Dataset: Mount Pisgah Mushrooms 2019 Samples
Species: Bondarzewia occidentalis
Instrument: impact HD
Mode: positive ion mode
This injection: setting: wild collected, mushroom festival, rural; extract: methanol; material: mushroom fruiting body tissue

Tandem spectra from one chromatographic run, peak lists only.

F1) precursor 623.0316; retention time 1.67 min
289.9302(0.06) 291.9263(0.05) 331.9435(0.09) 351.9503(0.06) 353.9469(0.04) 393.9622(0.18) 413.9688(0.12) 415.9656(0.14) 455.9814(0.15) 475.9886(0.17) 477.9843(0.32) 478.9815(0.04) 540.0032(0.90) 541.0070(0.10) 558.0144(0.30) 623.0315(1.00)

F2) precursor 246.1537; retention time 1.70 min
77.0064(0.04) 83.0188(0.12) 84.0495(0.05) 84.9979(1.00) 86.0013(0.04) 91.0252(0.13) 93.0396(0.18) 103.0242(0.05) 105.0419(0.15) 106.0438(0.04) 117.0429(0.06) 119.0587(0.16) 121.0378(0.09) 128.0404(0.04) 130.0514(0.05) 133.0767(0.04) 144.0781(0.10) 145.0785(0.08) 146.0790(0.04) 163.0885(0.04) 187.0742(0.06) 246.1521(0.07)

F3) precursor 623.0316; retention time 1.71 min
331.9430(0.08) 333.9372(0.04) 351.9505(0.06) 393.9621(0.17) 413.9699(0.11) 415.9660(0.12) 455.9839(0.14) 457.9762(0.04) 475.9891(0.18) 477.9845(0.31) 478.9864(0.05) 540.0037(0.82) 541.0073(0.10) 558.0128(0.27) 559.0181(0.04) 623.0309(1.00)

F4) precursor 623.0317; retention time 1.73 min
289.9273(0.05) 331.9446(0.08) 351.9529(0.09) 353.9460(0.04) 393.9636(0.17) 413.9689(0.12) 415.9648(0.09) 455.9809(0.14) 457.9776(0.05) 475.9883(0.17) 477.9851(0.27) 478.9863(0.04) 540.0031(0.88) 541.0090(0.07) 558.0129(0.26) 623.0308(1.00)

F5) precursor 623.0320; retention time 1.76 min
289.9274(0.07) 331.9416(0.11) 351.9462(0.06) 353.9463(0.05) 393.9614(0.19) 395.9569(0.05) 413.9693(0.09) 415.9632(0.13) 455.9808(0.13) 457.9762(0.04) 475.9891(0.18) 477.9849(0.38) 540.0032(0.79) 541.0014(0.07) 558.0147(0.25) 623.0317(1.00)

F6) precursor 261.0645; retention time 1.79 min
109.0370(0.03) 110.0439(0.04) 115.0256(0.10) 120.0526(0.03) 128.9592(0.04) 130.9737(0.04) 138.0657(0.03) 142.0405(0.25) 144.0551(0.06) 145.0525(0.07) 146.0371(0.04) 152.0879(0.03) 160.0507(0.03) 170.0392(1.00) 171.0411(0.11) 188.0503(0.36) 189.0572(0.03) 215.0613(0.03) 235.0288(0.04) 261.0672(0.04)

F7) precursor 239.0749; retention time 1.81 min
91.0243(0.12) 103.0266(0.03) 105.0403(0.03) 107.0212(0.12) 115.0272(0.11) 117.0428(0.13) 121.0021(0.21) 127.0284(0.03) 128.0365(0.06) 129.0428(0.03) 131.0241(0.09) 132.0316(0.04) 133.0399(0.05) 135.0194(0.28) 145.0404(0.09) 147.0556(0.09) 148.9994(0.51) 150.0034(0.08) 155.0391(0.07) 159.0211(1.00) 160.0233(0.11) 167.0115(0.11)

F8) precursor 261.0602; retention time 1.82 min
79.0239(0.03) 91.0234(0.04) 115.0269(0.07) 118.0388(0.03) 119.0603(0.04) 122.0592(0.03) 130.0405(0.03) 142.0407(0.23) 143.0461(0.03) 144.0576(0.06) 145.0527(0.07) 159.0225(0.07) 160.0525(0.04) 167.0362(0.03) 170.0378(1.00) 171.0441(0.06) 180.9986(0.03) 188.0510(0.25) 189.0516(0.03) 231.0621(0.03)

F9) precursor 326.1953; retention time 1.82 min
70.0327(0.41) 84.0491(0.06) 86.0648(0.07) 105.0406(0.08) 117.0413(0.05) 124.0142(0.04) 159.0213(0.12) 171.0034(0.04) 179.0539(0.04) 199.0107(0.04) 221.0634(0.05) 229.1372(1.00) 230.1382(0.04) 244.0655(0.05) 326.1942(0.12)

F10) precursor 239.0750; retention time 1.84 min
91.0241(0.07) 107.0213(0.23) 115.0275(0.04) 117.0432(0.13) 121.0019(0.18) 128.0365(0.05) 129.0436(0.05) 130.0162(0.04) 131.0245(0.07) 132.0308(0.05) 133.0404(0.04) 135.0182(0.24) 145.0408(0.06) 147.0565(0.08) 148.9997(0.56) 150.0028(0.03) 155.0377(0.05) 157.0412(0.03) 159.0214(1.00) 160.0247(0.09) 167.0116(0.08) 191.0499(0.04)

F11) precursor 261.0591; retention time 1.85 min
73.9912(0.03) 105.0407(0.03) 120.0548(0.04) 131.0229(0.03) 140.0249(0.03) 142.0403(0.23) 144.0563(0.08) 145.0518(0.05) 152.9257(0.03) 156.0710(0.05) 159.0229(0.11) 160.0541(0.05) 170.0377(1.00) 171.0399(0.10) 188.0504(0.35) 189.0542(0.04) 221.0636(0.03) 240.0146(0.03) 248.0103(0.04)

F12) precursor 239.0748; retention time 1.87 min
91.0252(0.08) 105.0421(0.04) 107.0210(0.26) 115.0277(0.06) 117.0422(0.11) 119.0596(0.04) 121.0017(0.19) 128.0377(0.06) 129.0439(0.09) 131.0251(0.04) 132.0316(0.03) 135.0186(0.24) 145.0416(0.07) 147.0565(0.09) 148.9996(0.62) 155.0364(0.05) 159.0210(1.00) 160.0248(0.10) 167.0124(0.12) 173.0385(0.03) 178.0505(0.05) 221.0627(0.04)

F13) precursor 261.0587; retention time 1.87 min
86.0659(0.05) 91.0283(0.05) 98.9454(0.05) 110.0428(0.08) 115.0276(0.06) 130.9773(0.06) 134.0390(0.05) 142.0413(0.20) 145.0395(0.06) 145.0536(0.07) 155.0410(0.05) 156.0526(0.05) 159.0214(0.28) 168.0527(0.05) 170.0381(1.00) 171.0408(0.12) 176.0583(0.05) 179.0855(0.05) 188.0491(0.33) 189.0544(0.06)

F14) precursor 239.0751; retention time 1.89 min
79.0232(0.05) 91.0238(0.06) 93.0034(0.04) 105.0399(0.04) 107.0216(0.19) 117.0435(0.08) 121.0014(0.20) 128.0361(0.05) 129.0446(0.06) 131.0231(0.07) 132.0331(0.04) 133.0384(0.04) 135.0186(0.24) 145.0412(0.08) 147.0571(0.07) 148.9999(0.64) 155.0379(0.05) 159.0210(1.00) 160.0253(0.12) 161.0268(0.04) 167.0122(0.09) 178.0504(0.18)

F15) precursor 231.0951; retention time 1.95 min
84.0519(0.04) 91.0238(0.05) 94.0340(0.05) 117.0338(0.04) 127.0073(0.05) 130.0398(0.23) 142.0401(0.07) 143.0484(0.40) 144.0570(0.11) 146.0373(0.12) 154.0412(0.17) 156.0578(0.09) 157.0657(0.08) 158.0728(1.00) 159.0780(0.06) 167.0640(0.04) 168.0592(0.35) 169.0669(0.06) 170.0289(0.03) 186.0872(0.05) 190.0132(0.05) 198.0752(0.04)

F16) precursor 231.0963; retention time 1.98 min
127.0075(0.11) 130.0413(0.17) 131.0419(0.05) 136.9752(0.04) 143.0484(0.53) 144.0561(0.13) 146.0367(0.16) 147.0393(0.05) 153.0473(0.05) 154.0422(0.08) 156.0591(0.13) 157.0619(0.10) 158.0729(1.00) 159.0738(0.08) 167.0520(0.08) 168.0585(0.42) 169.0632(0.12) 170.0745(0.09) 172.9917(0.05) 175.1020(0.04) 190.0087(0.04) 196.0544(0.04)

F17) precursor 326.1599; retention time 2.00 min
70.0314(0.08) 99.0518(0.04) 103.0243(0.03) 109.0372(0.05) 110.0445(0.21) 118.0223(0.03) 132.0548(0.04) 174.0692(0.03) 177.0556(0.04) 178.0659(0.06) 220.0781(0.04) 229.1380(0.11) 236.0700(0.03) 247.1291(0.04) 253.1396(0.08) 257.1469(0.03) 262.1403(0.08) 265.1390(0.05) 280.1516(1.00) 281.1562(0.11) 282.1691(0.04) 326.1605(0.21)

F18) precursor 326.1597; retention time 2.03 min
70.0330(0.08) 95.0299(0.04) 110.0440(0.09) 122.0461(0.04) 132.0526(0.04) 136.0528(0.05) 156.0573(0.03) 174.0722(0.03) 185.0766(0.03) 192.0858(0.04) 202.0684(0.04) 209.0736(0.04) 220.0793(0.06) 229.1370(0.10) 237.1034(0.04) 247.1244(0.03) 253.1427(0.05) 262.1374(0.10) 280.1516(1.00) 281.1535(0.12) 282.1638(0.03) 326.1605(0.14)

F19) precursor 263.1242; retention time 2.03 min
70.0329(0.09) 81.0393(0.03) 83.0221(0.03) 91.0236(0.06) 103.0272(0.10) 104.0238(0.05) 116.0431(0.26) 119.0600(0.03) 120.0544(1.00) 121.0534(0.04) 125.0354(0.04) 128.0377(0.05) 137.0320(0.04) 146.0371(0.06) 153.0733(0.03) 159.0606(0.03) 160.0516(0.07) 161.0382(0.04) 171.0561(0.05) 171.0950(0.03) 175.0659(0.05)

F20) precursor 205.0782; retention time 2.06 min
84.9272(0.06) 91.0236(0.05) 105.0414(0.06) 115.0259(0.30) 116.0251(0.06) 117.0314(0.21) 118.0384(0.10) 128.0252(0.05) 130.0395(0.35) 131.0388(0.06) 132.0185(0.36) 132.0544(0.63) 133.0242(0.05) 133.0573(0.06) 140.0279(0.06) 142.0414(0.45) 143.0452(0.10) 146.0375(0.08) 159.0682(0.11) 160.0531(1.00) 161.0589(0.11) 163.0641(0.07)

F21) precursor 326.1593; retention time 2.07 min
70.0317(0.08) 71.0348(0.03) 103.0255(0.04) 105.0443(0.04) 110.0445(0.16) 129.0759(0.04) 132.0534(0.03) 160.0511(0.04) 177.0553(0.04) 183.1320(0.04) 202.0684(0.05) 220.0796(0.05) 229.1370(0.17) 230.1397(0.04) 237.1429(0.03) 253.1393(0.06) 262.1402(0.14) 265.1399(0.06) 280.1084(0.04) 280.1515(1.00) 281.1492(0.06) 326.1606(0.18)

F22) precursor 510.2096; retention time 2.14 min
99.0263(0.18) 127.0252(0.05) 130.0245(0.35) 131.0249(0.05) 141.0414(0.06) 145.0366(1.00) 146.0398(0.09) 153.0425(0.11) 166.0635(0.06) 177.0120(0.41) 177.9968(0.12) 181.0412(0.11) 195.0236(0.13) 198.0665(0.05) 199.0525(0.31) 231.0291(0.06) 256.0779(0.14) 274.0896(0.15) 278.1272(0.06) 288.0509(0.06) 306.0617(0.10) 381.1590(0.05)

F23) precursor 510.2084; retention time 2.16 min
91.9867(0.04) 99.0263(0.21) 127.0243(0.07) 130.0242(0.40) 145.0365(1.00) 146.0391(0.06) 149.0145(0.03) 153.0423(0.10) 177.0117(0.42) 177.9960(0.10) 181.0390(0.11) 195.0238(0.10) 199.0519(0.38) 200.0547(0.03) 211.0538(0.05) 231.0239(0.04) 256.0779(0.13) 274.0885(0.17) 278.1274(0.09) 288.0518(0.08) 306.0638(0.07) 381.1591(0.05)

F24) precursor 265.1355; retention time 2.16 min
70.0322(0.05) 72.0482(0.17) 93.0412(0.04) 103.0255(0.10) 105.0406(0.03) 116.0436(0.16) 117.0455(0.03) 120.0543(1.00) 121.0572(0.12) 131.0233(0.03) 131.0599(0.05) 136.0363(0.02) 141.0460(0.03) 142.0551(0.03) 143.0612(0.04) 144.0694(0.03) 149.0359(0.03) 155.0622(0.03) 159.0940(0.03) 166.0639(0.06) 173.1115(0.03) 185.0756(0.04)

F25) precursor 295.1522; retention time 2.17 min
84.0498(0.03) 86.0647(0.03) 91.0244(0.16) 92.0285(0.03) 105.0403(0.02) 107.0202(0.02) 107.0582(0.02) 109.0379(0.03) 119.0228(0.21) 120.0549(0.03) 121.0379(0.03) 127.0051(0.02) 127.0640(0.02) 129.0747(0.03) 136.0503(1.00) 137.0542(0.08) 145.0390(0.02) 162.1160(0.02) 186.0847(0.03) 207.0743(0.02) 278.1254(0.02) 293.1190(0.03)

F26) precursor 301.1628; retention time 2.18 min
70.0329(0.09) 84.0503(0.07) 86.0649(0.04) 93.0383(0.03) 98.0678(0.17) 102.0248(0.03) 105.0442(0.06) 110.0435(0.07) 116.0444(0.06) 120.0530(0.05) 127.0049(0.03) 129.0754(0.06) 142.0585(0.06) 158.0948(1.00) 159.0972(0.08) 165.0439(0.04) 183.0996(0.04) 185.0771(0.04) 186.0818(0.04) 188.0502(0.05) 197.0725(0.04) 200.1069(0.12)

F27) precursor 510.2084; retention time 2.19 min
84.0142(0.05) 99.0265(0.27) 127.0245(0.11) 130.0242(0.41) 131.0247(0.06) 145.0365(1.00) 146.0390(0.09) 153.0418(0.08) 177.0111(0.38) 177.9956(0.15) 181.0400(0.14) 195.0224(0.05) 199.0518(0.40) 200.0558(0.05) 213.1027(0.04) 231.0266(0.06) 256.0775(0.10) 274.0892(0.17) 278.1281(0.12) 288.0544(0.04) 306.0629(0.08) 381.1572(0.05)

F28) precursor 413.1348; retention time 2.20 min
84.0490(0.01) 86.0659(0.02) 116.0422(0.02) 119.0087(0.01) 120.0397(0.04) 136.0368(1.00) 137.0383(0.09) 162.0184(0.68) 163.0211(0.06) 184.0542(0.01) 201.1052(0.01) 229.1021(0.02) 281.0852(0.32) 282.0876(0.04) 283.0921(0.01)

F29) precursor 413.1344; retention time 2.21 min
86.0654(0.02) 110.0438(0.02) 120.0392(0.06) 129.0753(0.02) 136.0368(1.00) 137.0382(0.08) 162.0185(0.68) 163.0212(0.06) 184.0525(0.01) 268.0891(0.01) 281.0852(0.27) 282.0859(0.04)

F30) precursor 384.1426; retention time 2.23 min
70.0332(0.03) 84.0506(0.03) 86.0666(0.03) 110.0431(0.02) 127.0059(0.03) 129.0765(0.03) 136.0526(0.04) 175.0422(0.05) 185.0769(0.05) 192.0681(1.00) 193.0705(0.15) 216.1419(0.03) 220.0640(0.05) 252.0935(0.43) 253.0965(0.06) 265.0820(0.03) 281.1180(0.03) 307.0974(0.03) 325.1091(0.10) 327.1111(0.02) 338.1958(0.08) 339.2012(0.03)
